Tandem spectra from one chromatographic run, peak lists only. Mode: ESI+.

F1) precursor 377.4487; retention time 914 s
| m/z | rel. int. |
|---|---|
| 157.101 | 10 |
| 159.124 | 8 |
| 171.155 | 7 |
| 183.080 | 22 |
| 185.100 | 8 |
| 195.094 | 13 |
| 197.129 | 7 |
| 199.092 | 10 |
| 209.100 | 9 |
| 211.121 | 7 |
| 213.118 | 9 |
| 227.150 | 16 |
| 237.087 | 9 |
| 249.138 | 10 |
| 251.136 | 49 |
| 252.191 | 9 |
| 253.176 | 16 |
| 269.192 | 16 |
| 279.124 | 10 |
| 283.194 | 20 |
| 293.181 | 100 |
| 294.203 | 16 |
| 297.207 | 16 |
| 307.256 | 31 |
| 308.207 | 8 |
| 321.244 | 8 |
| 322.192 | 5 |
| 335.188 | 7 |

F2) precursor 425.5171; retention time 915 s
| m/z | rel. int. |
|---|---|
| 173.158 | 13 |
| 177.104 | 11 |
| 215.204 | 14 |
| 241.039 | 19 |
| 243.166 | 11 |
| 245.138 | 14 |
| 259.179 | 11 |
| 269.177 | 11 |
| 284.123 | 12 |
| 299.154 | 20 |
| 301.058 | 17 |
| 315.259 | 10 |
| 323.391 | 12 |
| 365.256 | 33 |
| 367.324 | 100 |
| 368.252 | 34 |
| 369.167 | 11 |
| 375.314 | 10 |
| 379.151 | 14 |
| 384.117 | 44 |
| 388.160 | 13 |
| 393.384 | 17 |
| 396.350 | 13 |
| 398.307 | 11 |
| 406.335 | 15 |
| 407.242 | 78 |
| 408.146 | 18 |
| 409.289 | 20 |

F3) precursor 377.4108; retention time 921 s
| m/z | rel. int. |
|---|---|
| 157.107 | 8 |
| 183.136 | 17 |
| 195.094 | 9 |
| 197.165 | 7 |
| 199.122 | 8 |
| 209.138 | 8 |
| 211.137 | 12 |
| 213.149 | 11 |
| 223.119 | 12 |
| 225.145 | 8 |
| 227.149 | 7 |
| 237.144 | 10 |
| 249.158 | 20 |
| 250.162 | 7 |
| 251.157 | 69 |
| 252.141 | 15 |
| 253.165 | 32 |
| 265.189 | 8 |
| 269.253 | 13 |
| 279.181 | 10 |
| 283.221 | 19 |
| 291.203 | 6 |
| 293.212 | 100 |
| 294.189 | 20 |
| 297.196 | 14 |
| 307.204 | 25 |
| 308.206 | 7 |
| 335.254 | 7 |

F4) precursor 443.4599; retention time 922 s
| m/z | rel. int. |
|---|---|
| 203.079 | 13 |
| 226.961 | 17 |
| 246.119 | 13 |
| 261.125 | 42 |
| 299.045 | 20 |
| 300.153 | 19 |
| 301.144 | 16 |
| 306.833 | 16 |
| 308.841 | 25 |
| 311.164 | 12 |
| 327.255 | 13 |
| 337.138 | 13 |
| 341.350 | 13 |
| 355.133 | 19 |
| 356.169 | 11 |
| 363.266 | 34 |
| 365.167 | 16 |
| 391.298 | 31 |
| 393.093 | 13 |
| 393.272 | 14 |
| 397.237 | 18 |
| 398.276 | 17 |
| 399.207 | 14 |
| 407.176 | 16 |
| 408.312 | 24 |
| 424.235 | 28 |
| 425.271 | 100 |
| 426.330 | 51 |

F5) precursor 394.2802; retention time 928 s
| m/z | rel. int. |
|---|---|
| 134.111 | 100 |
| 135.100 | 12 |
| 171.066 | 3 |
| 173.092 | 23 |
| 213.076 | 4 |
| 252.189 | 3 |
| 267.155 | 4 |
| 282.208 | 7 |
| 308.253 | 2 |
| 322.258 | 32 |
| 323.212 | 33 |
| 324.201 | 8 |
| 375.238 | 3 |

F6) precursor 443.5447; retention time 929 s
| m/z | rel. int. |
|---|---|
| 226.923 | 17 |
| 259.206 | 11 |
| 261.090 | 100 |
| 262.111 | 23 |
| 297.118 | 16 |
| 306.857 | 43 |
| 308.799 | 37 |
| 311.313 | 12 |
| 332.331 | 11 |
| 335.194 | 14 |
| 341.042 | 13 |
| 343.194 | 15 |
| 374.839 | 11 |
| 383.386 | 15 |
| 391.184 | 13 |
| 393.214 | 16 |
| 395.084 | 12 |
| 397.238 | 12 |
| 399.250 | 32 |
| 408.195 | 25 |
| 409.314 | 25 |
| 410.294 | 10 |
| 415.133 | 16 |
| 417.213 | 33 |
| 424.359 | 12 |
| 425.248 | 56 |
| 426.428 | 23 |
| 427.226 | 28 |

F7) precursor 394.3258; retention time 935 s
| m/z | rel. int. |
|---|---|
| 134.055 | 49 |
| 135.094 | 6 |
| 148.991 | 4 |
| 199.082 | 4 |
| 211.038 | 6 |
| 212.066 | 4 |
| 213.126 | 4 |
| 223.146 | 3 |
| 241.173 | 3 |
| 249.094 | 6 |
| 251.165 | 6 |
| 252.117 | 3 |
| 253.077 | 3 |
| 265.155 | 8 |
| 267.130 | 20 |
| 268.142 | 100 |
| 269.138 | 33 |
| 270.143 | 4 |
| 282.278 | 4 |
| 283.309 | 4 |
| 291.265 | 6 |
| 309.223 | 6 |
| 322.234 | 16 |
| 323.241 | 18 |
| 335.257 | 18 |
| 337.288 | 3 |
| 375.272 | 7 |
| 377.294 | 3 |

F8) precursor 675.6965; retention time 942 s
| m/z | rel. int. |
|---|---|
| 191.147 | 9 |
| 235.021 | 11 |
| 249.905 | 31 |
| 263.114 | 37 |
| 285.078 | 31 |
| 337.195 | 27 |
| 341.115 | 11 |
| 359.240 | 8 |
| 419.107 | 74 |
| 420.160 | 26 |
| 433.178 | 16 |
| 449.303 | 19 |
| 524.342 | 16 |
| 531.834 | 29 |
| 541.341 | 100 |
| 551.241 | 12 |
| 556.430 | 12 |
| 564.366 | 13 |
| 585.303 | 11 |
| 587.480 | 28 |
| 589.146 | 8 |
| 628.253 | 26 |
| 640.397 | 10 |
| 641.464 | 17 |
| 646.460 | 25 |
| 651.434 | 12 |
| 657.428 | 9 |
| 663.397 | 15 |

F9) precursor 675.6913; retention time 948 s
| m/z | rel. int. |
|---|---|
| 263.082 | 16 |
| 335.190 | 22 |
| 336.167 | 33 |
| 337.092 | 28 |
| 339.201 | 25 |
| 363.147 | 20 |
| 419.189 | 59 |
| 420.298 | 24 |
| 424.209 | 29 |
| 463.216 | 25 |
| 501.430 | 17 |
| 517.379 | 19 |
| 541.376 | 100 |
| 587.269 | 21 |
| 599.341 | 17 |
| 601.383 | 25 |
| 606.262 | 17 |
| 607.619 | 16 |
| 608.355 | 18 |
| 617.473 | 17 |
| 631.380 | 20 |
| 637.604 | 31 |
| 639.440 | 23 |
| 641.280 | 16 |
| 647.318 | 17 |
| 657.373 | 21 |
| 673.309 | 18 |
| 673.538 | 31 |

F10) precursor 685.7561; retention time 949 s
| m/z | rel. int. |
|---|---|
| 252.022 | 28 |
| 299.932 | 57 |
| 331.050 | 44 |
| 349.084 | 52 |
| 361.871 | 42 |
| 429.065 | 91 |
| 430.016 | 53 |
| 457.303 | 33 |
| 474.438 | 30 |
| 515.323 | 63 |
| 518.243 | 35 |
| 607.132 | 36 |
| 609.277 | 35 |
| 613.383 | 55 |
| 615.395 | 86 |
| 638.585 | 58 |
| 640.617 | 43 |
| 661.803 | 45 |
| 666.176 | 45 |
| 668.444 | 50 |
| 674.397 | 38 |
| 677.399 | 94 |
| 679.439 | 100 |
| 679.634 | 33 |
| 680.266 | 44 |
| 681.489 | 96 |
| 682.619 | 34 |
| 683.387 | 38 |

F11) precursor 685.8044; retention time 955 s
| m/z | rel. int. |
|---|---|
| 269.084 | 28 |
| 328.240 | 18 |
| 340.928 | 24 |
| 346.773 | 32 |
| 372.366 | 18 |
| 405.084 | 17 |
| 427.241 | 100 |
| 428.965 | 56 |
| 430.240 | 28 |
| 435.241 | 20 |
| 438.348 | 26 |
| 452.303 | 30 |
| 467.022 | 22 |
| 513.323 | 51 |
| 519.365 | 23 |
| 549.306 | 17 |
| 577.647 | 21 |
| 597.085 | 25 |
| 598.240 | 20 |
| 615.482 | 29 |
| 626.462 | 19 |
| 627.272 | 32 |
| 639.178 | 25 |
| 639.588 | 21 |
| 650.272 | 36 |
| 650.651 | 29 |
| 668.929 | 32 |
| 682.396 | 18 |

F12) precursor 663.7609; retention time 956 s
| m/z | rel. int. |
|---|---|
| 495.266 | 28 |
| 496.220 | 15 |
| 497.252 | 5 |
| 551.306 | 69 |
| 552.303 | 39 |
| 553.310 | 7 |
| 607.329 | 100 |
| 608.328 | 28 |
| 609.295 | 3 |

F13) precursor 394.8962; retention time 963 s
| m/z | rel. int. |
|---|---|
| 134.109 | 43 |
| 145.094 | 21 |
| 173.105 | 16 |
| 187.129 | 12 |
| 199.086 | 11 |
| 211.128 | 11 |
| 213.084 | 13 |
| 251.139 | 34 |
| 253.168 | 24 |
| 267.234 | 12 |
| 268.158 | 52 |
| 269.140 | 59 |
| 271.243 | 18 |
| 282.273 | 10 |
| 283.150 | 13 |
| 293.194 | 49 |
| 307.188 | 21 |
| 311.201 | 89 |
| 323.228 | 24 |
| 325.247 | 17 |
| 335.245 | 12 |
| 336.286 | 11 |
| 337.243 | 31 |
| 365.268 | 11 |
| 375.327 | 17 |
| 376.230 | 11 |
| 377.304 | 100 |
| 378.258 | 21 |

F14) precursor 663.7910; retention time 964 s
| m/z | rel. int. |
|---|---|
| 481.248 | 2 |
| 495.267 | 25 |
| 496.263 | 15 |
| 497.293 | 4 |
| 549.350 | 3 |
| 551.294 | 81 |
| 552.283 | 37 |
| 553.329 | 3 |
| 607.331 | 100 |
| 608.269 | 27 |
| 661.449 | 3 |

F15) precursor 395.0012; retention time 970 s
| m/z | rel. int. |
|---|---|
| 134.141 | 21 |
| 149.151 | 6 |
| 173.071 | 7 |
| 177.124 | 6 |
| 197.053 | 6 |
| 211.065 | 5 |
| 213.086 | 7 |
| 215.110 | 7 |
| 241.167 | 8 |
| 243.154 | 9 |
| 251.178 | 24 |
| 252.208 | 5 |
| 253.280 | 6 |
| 268.146 | 25 |
| 269.165 | 100 |
| 270.169 | 17 |
| 271.200 | 10 |
| 282.192 | 8 |
| 293.190 | 16 |
| 311.171 | 34 |
| 312.176 | 9 |
| 322.212 | 7 |
| 323.372 | 6 |
| 325.250 | 12 |
| 337.276 | 9 |
| 375.268 | 6 |
| 377.264 | 37 |
| 378.281 | 8 |

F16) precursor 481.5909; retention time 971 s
| m/z | rel. int. |
|---|---|
| 184.210 | 2 |
| 239.077 | 3 |
| 283.124 | 11 |
| 317.209 | 2 |
| 325.199 | 15 |
| 355.199 | 100 |
| 356.195 | 13 |
| 357.195 | 3 |
| 420.053 | 3 |
| 424.223 | 2 |
| 435.176 | 6 |
| 436.267 | 3 |
| 453.226 | 7 |
| 462.419 | 4 |
| 463.300 | 6 |
| 465.348 | 4 |
| 466.111 | 2 |

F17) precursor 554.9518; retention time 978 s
| m/z | rel. int. |
|---|---|
| 179.031 | 40 |
| 211.120 | 18 |
| 223.068 | 14 |
| 237.095 | 16 |
| 250.138 | 21 |
| 263.067 | 15 |
| 313.170 | 100 |
| 314.208 | 19 |
| 327.171 | 67 |
| 328.179 | 14 |
| 343.171 | 15 |
| 371.168 | 48 |
| 375.335 | 16 |
| 377.342 | 24 |
| 385.202 | 15 |
| 397.138 | 15 |
| 413.290 | 25 |
| 429.189 | 71 |
| 430.186 | 24 |
| 431.217 | 84 |
| 432.205 | 17 |
| 471.283 | 44 |
| 485.227 | 27 |
| 513.357 | 14 |
| 535.262 | 14 |
| 536.345 | 58 |
| 537.207 | 26 |
| 538.387 | 33 |

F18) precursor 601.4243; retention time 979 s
| m/z | rel. int. |
|---|---|
| 349.181 | 100 |
| 350.152 | 25 |
| 353.199 | 13 |
| 415.142 | 25 |
| 417.179 | 10 |
| 421.189 | 11 |
| 459.302 | 23 |
| 460.304 | 11 |
| 464.210 | 11 |
| 473.363 | 14 |
| 500.249 | 14 |
| 502.241 | 16 |
| 530.180 | 13 |
| 531.239 | 12 |
| 532.266 | 21 |
| 532.723 | 11 |
| 533.278 | 10 |
| 545.370 | 14 |
| 547.319 | 17 |
| 557.279 | 23 |
| 575.135 | 13 |
| 582.221 | 18 |
| 582.533 | 13 |
| 583.237 | 23 |
| 583.531 | 12 |
| 584.405 | 21 |
| 585.169 | 13 |
| 599.390 | 72 |

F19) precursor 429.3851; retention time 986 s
| m/z | rel. int. |
|---|---|
| 163.150 | 35 |
| 165.066 | 100 |
| 177.083 | 20 |
| 200.996 | 18 |
| 205.103 | 21 |
| 217.264 | 24 |
| 219.070 | 27 |
| 226.904 | 20 |
| 248.066 | 20 |
| 261.105 | 82 |
| 267.160 | 21 |
| 288.171 | 28 |
| 301.170 | 29 |
| 303.996 | 17 |
| 309.236 | 50 |
| 311.239 | 88 |
| 315.062 | 18 |
| 343.224 | 22 |
| 343.712 | 18 |
| 362.768 | 34 |
| 380.835 | 30 |
| 383.368 | 19 |
| 387.217 | 24 |
| 401.229 | 24 |
| 409.342 | 88 |
| 410.303 | 76 |
| 411.324 | 65 |
| 412.244 | 26 |

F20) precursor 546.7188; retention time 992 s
| m/z | rel. int. |
|---|---|
| 235.234 | 4 |
| 252.224 | 22 |
| 259.233 | 16 |
| 260.236 | 3 |
| 270.298 | 2 |
| 276.263 | 19 |
| 277.291 | 9 |
| 294.258 | 5 |
| 308.148 | 2 |
| 312.302 | 2 |
| 348.307 | 10 |
| 349.232 | 2 |
| 366.348 | 8 |
| 367.331 | 3 |
| 482.582 | 5 |
| 483.272 | 2 |
| 498.431 | 6 |
| 510.478 | 53 |
| 511.489 | 24 |
| 512.466 | 5 |
| 516.426 | 6 |
| 517.375 | 2 |
| 528.463 | 100 |
| 529.482 | 36 |
| 530.388 | 4 |

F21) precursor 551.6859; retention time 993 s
| m/z | rel. int. |
|---|---|
| 193.085 | 17 |
| 224.750 | 17 |
| 295.068 | 19 |
| 298.366 | 66 |
| 300.266 | 17 |
| 339.307 | 17 |
| 344.131 | 26 |
| 382.866 | 19 |
| 398.210 | 26 |
| 412.179 | 18 |
| 425.172 | 37 |
| 436.277 | 20 |
| 452.366 | 20 |
| 464.361 | 27 |
| 465.223 | 90 |
| 477.303 | 19 |
| 493.272 | 22 |
| 504.141 | 31 |
| 504.401 | 20 |
| 505.359 | 22 |
| 515.449 | 28 |
| 520.327 | 32 |
| 524.772 | 26 |
| 532.384 | 100 |
| 533.305 | 21 |
| 533.521 | 22 |
| 534.431 | 29 |
| 535.596 | 24 |

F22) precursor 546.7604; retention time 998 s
| m/z | rel. int. |
|---|---|
| 252.220 | 18 |
| 253.187 | 6 |
| 259.204 | 12 |
| 260.253 | 4 |
| 270.088 | 2 |
| 276.249 | 15 |
| 277.216 | 9 |
| 294.280 | 3 |
| 308.168 | 2 |
| 312.174 | 3 |
| 348.230 | 5 |
| 349.265 | 2 |
| 366.282 | 10 |
| 367.349 | 2 |
| 482.394 | 3 |
| 498.432 | 4 |
| 500.459 | 2 |
| 510.445 | 51 |
| 511.451 | 25 |
| 512.477 | 5 |
| 516.478 | 4 |
| 528.472 | 100 |
| 529.461 | 34 |
| 530.463 | 5 |

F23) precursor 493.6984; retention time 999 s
| m/z | rel. int. |
|---|---|
| 269.083 | 19 |
| 369.261 | 7 |
| 381.248 | 100 |
| 382.302 | 22 |
| 474.349 | 3 |

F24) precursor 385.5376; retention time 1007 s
| m/z | rel. int. |
|---|---|
| 144.995 | 6 |
| 147.121 | 5 |
| 163.169 | 10 |
| 179.191 | 8 |
| 201.114 | 12 |
| 205.990 | 6 |
| 213.037 | 5 |
| 217.089 | 18 |
| 217.995 | 6 |
| 241.145 | 16 |
| 250.054 | 5 |
| 255.258 | 9 |
| 256.240 | 5 |
| 259.834 | 5 |
| 271.052 | 7 |
| 273.201 | 7 |
| 286.147 | 6 |
| 300.231 | 6 |
| 301.266 | 6 |
| 311.296 | 13 |
| 316.692 | 7 |
| 325.171 | 5 |
| 340.116 | 5 |
| 341.086 | 7 |
| 366.007 | 6 |
| 367.327 | 100 |
| 368.109 | 26 |
| 369.116 | 6 |

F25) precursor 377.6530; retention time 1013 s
| m/z | rel. int. |
|---|---|
| 155.095 | 6 |
| 183.108 | 13 |
| 185.098 | 6 |
| 195.079 | 6 |
| 197.115 | 9 |
| 199.166 | 5 |
| 211.123 | 5 |
| 213.148 | 5 |
| 223.107 | 4 |
| 225.104 | 7 |
| 227.180 | 7 |
| 237.096 | 5 |
| 251.151 | 40 |
| 252.146 | 9 |
| 253.175 | 22 |
| 254.210 | 5 |
| 269.218 | 11 |
| 279.205 | 9 |
| 283.258 | 13 |
| 293.184 | 100 |
| 294.196 | 24 |
| 295.210 | 8 |
| 297.226 | 13 |
| 307.218 | 26 |
| 308.236 | 8 |
| 311.033 | 6 |
| 321.243 | 5 |
| 335.298 | 6 |

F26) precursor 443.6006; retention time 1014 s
| m/z | rel. int. |
|---|---|
| 133.115 | 7 |
| 203.178 | 8 |
| 226.821 | 12 |
| 261.073 | 100 |
| 261.866 | 8 |
| 272.116 | 8 |
| 306.263 | 10 |
| 306.799 | 68 |
| 308.783 | 52 |
| 315.237 | 8 |
| 316.334 | 7 |
| 345.250 | 7 |
| 354.200 | 9 |
| 357.126 | 9 |
| 375.180 | 9 |
| 376.682 | 14 |
| 382.049 | 9 |
| 402.814 | 13 |
| 403.245 | 20 |
| 407.335 | 9 |
| 420.208 | 7 |
| 424.141 | 17 |
| 424.520 | 10 |
| 425.300 | 22 |
| 426.411 | 14 |
| 427.043 | 18 |
| 427.376 | 13 |
| 428.211 | 16 |

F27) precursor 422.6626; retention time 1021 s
| m/z | rel. int. |
|---|---|
| 134.134 | 9 |
| 148.102 | 12 |
| 162.149 | 3 |
| 195.092 | 4 |
| 296.208 | 5 |
| 322.241 | 8 |
| 323.188 | 3 |
| 336.240 | 100 |
| 337.259 | 31 |
| 338.229 | 3 |
| 350.308 | 8 |
| 351.228 | 8 |
| 364.262 | 4 |
| 377.160 | 3 |

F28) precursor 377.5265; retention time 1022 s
| m/z | rel. int. |
|---|---|
| 155.030 | 4 |
| 157.121 | 8 |
| 171.107 | 8 |
| 183.122 | 8 |
| 195.116 | 8 |
| 197.085 | 10 |
| 199.128 | 7 |
| 209.056 | 6 |
| 211.103 | 4 |
| 213.139 | 11 |
| 223.088 | 8 |
| 227.107 | 6 |
| 237.087 | 8 |
| 241.112 | 5 |
| 251.145 | 39 |
| 252.179 | 6 |
| 253.132 | 23 |
| 265.128 | 6 |
| 279.115 | 5 |
| 283.185 | 15 |
| 293.172 | 100 |
| 294.176 | 17 |
| 297.097 | 7 |
| 297.276 | 5 |
| 307.164 | 25 |
| 308.847 | 11 |
| 321.203 | 6 |
| 335.270 | 6 |

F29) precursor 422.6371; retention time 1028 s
| m/z | rel. int. |
|---|---|
| 134.108 | 8 |
| 148.079 | 10 |
| 162.118 | 3 |
| 195.021 | 5 |
| 239.145 | 2 |
| 296.215 | 4 |
| 308.235 | 2 |
| 321.064 | 3 |
| 322.198 | 13 |
| 323.343 | 5 |
| 336.265 | 100 |
| 337.257 | 26 |
| 338.258 | 4 |
| 350.226 | 9 |
| 351.185 | 5 |
| 352.323 | 2 |
| 352.809 | 4 |
| 353.887 | 2 |
| 354.705 | 3 |
| 364.279 | 5 |
| 365.240 | 3 |
| 366.228 | 2 |
| 376.931 | 3 |
| 377.266 | 3 |
| 384.191 | 4 |

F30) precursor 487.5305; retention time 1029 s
| m/z | rel. int. |
|---|---|
| 149.005 | 7 |
| 220.053 | 6 |
| 261.030 | 6 |
| 291.178 | 6 |
| 292.118 | 6 |
| 303.121 | 7 |
| 305.148 | 100 |
| 306.172 | 6 |
| 320.771 | 7 |
| 336.755 | 7 |
| 342.043 | 11 |
| 345.199 | 18 |
| 346.168 | 14 |
| 352.763 | 7 |
| 358.262 | 10 |
| 359.298 | 10 |
| 385.126 | 7 |
| 413.142 | 13 |
| 414.200 | 8 |
| 415.259 | 7 |
| 418.672 | 6 |
| 420.655 | 7 |
| 437.249 | 11 |
| 450.242 | 9 |
| 467.784 | 10 |
| 468.470 | 13 |
| 472.149 | 10 |
| 485.275 | 7 |

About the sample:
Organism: Fungi
Instrument: amaZon X
Preparation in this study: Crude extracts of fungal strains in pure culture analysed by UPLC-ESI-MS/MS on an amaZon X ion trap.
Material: crude extract of pure fungal culture
Setting: root endosphere isolate
Method: UPLC-ESI-MS/MS, amaZon X
Study: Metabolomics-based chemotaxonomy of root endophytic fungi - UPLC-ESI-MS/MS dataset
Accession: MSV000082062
